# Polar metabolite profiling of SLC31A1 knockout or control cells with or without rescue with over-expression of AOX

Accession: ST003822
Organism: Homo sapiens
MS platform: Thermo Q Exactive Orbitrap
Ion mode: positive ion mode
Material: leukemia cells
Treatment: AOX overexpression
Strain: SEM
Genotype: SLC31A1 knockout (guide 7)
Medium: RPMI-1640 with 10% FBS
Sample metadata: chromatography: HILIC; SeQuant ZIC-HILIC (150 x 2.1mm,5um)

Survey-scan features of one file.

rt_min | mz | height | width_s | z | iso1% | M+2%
9.57 | 176.103 | 6.9e5 | 13 | - | - | -
9.60 | 508.072 | 3.4e6 | 12 | 1 | 16 | 7
9.60 | 688.129 | 2.9e6 | 12 | 1 | 25 | 10
9.60 | 399.143 | 2.2e6 | 19 | 1 | 17 | 5
9.60 | 139.055 | 6.1e5 | 12 | - | - | -
9.60 | 159.076 | 6.0e5 | 18 | - | - | -
9.60 | 184.087 | 5.2e5 | 12 | - | - | -
9.60 | 134.045 | 5.0e5 | 10 | - | - | -
9.60 | 691.133 | 4.6e5 | 12 | - | - | -
9.60 | 710.112 | 4.0e5 | 15 | 1 | 29 | -
9.62 | 505.069 | 2.3e7 | 13 | 1 | 20 | 7
9.62 | 131.118 | 1.4e6 | 21 | - | - | -
9.62 | 477.080 | 1.3e6 | 27 | 1 | 15 | -
9.62 | 527.051 | 6.0e5 | 18 | 1 | 22 | -
9.67 | 321.092 | 3.0e6 | 21 | 1 | 14 | -
9.72 | 173.021 | 1.2e6 | 12 | - | - | -
9.74 | 189.196 | 4.0e5 | 66 | - | - | -
9.77 | 250.092 | 3.4e6 | 13 | 1 | 10 | -
9.77 | 303.081 | 1.0e6 | 16 | 1 | 12 | 5
9.77 | 84.044 | 8.2e5 | 18 | - | - | -
9.77 | 136.061 | 5.7e5 | 7 | - | - | -
9.77 | 320.060 | 5.2e5 | 21 | 1 | 16 | -
9.79 | 611.097 | 5.9e5 | 13 | 1 | 21 | -
9.82 | 230.066 | 6.1e6 | 16 | 1 | 9 | 1
9.84 | 428.035 | 1.8e7 | 16 | 1 | 11 | 3
9.84 | 83.060 | 8.9e5 | 172 | - | - | -
9.84 | 450.018 | 8.7e5 | 22 | 1 | 13 | -
9.84 | 855.058 | 7.0e5 | 12 | 1 | 25 | -
9.89 | 166.071 | 5.8e7 | 18 | 1 | 6 | 1
9.89 | 320.108 | 2.1e6 | 13 | 1 | 11 | -
9.89 | 136.062 | 1.2e6 | 35 | 1 | 7 | -
9.89 | 120.066 | 1.1e6 | 28 | - | - | -
9.89 | 296.063 | 6.4e5 | 15 | 1 | 9 | -
9.89 | 210.061 | 4.1e5 | 33 | - | - | -
9.89 | 491.032 | 4.0e5 | 18 | 1 | 22 | 16
9.92 | 608.088 | 1.4e6 | 13 | 1 | 21 | 7
9.92 | 204.086 | 5.2e5 | 15 | 1 | 8 | -
9.97 | 74.096 | 1.1e6 | 547 | 1 | 4 | -
9.99 | 293.098 | 4.6e6 | 33 | 1 | 13 | 2
10.04 | 360.113 | 9.0e5 | 29 | - | - | -
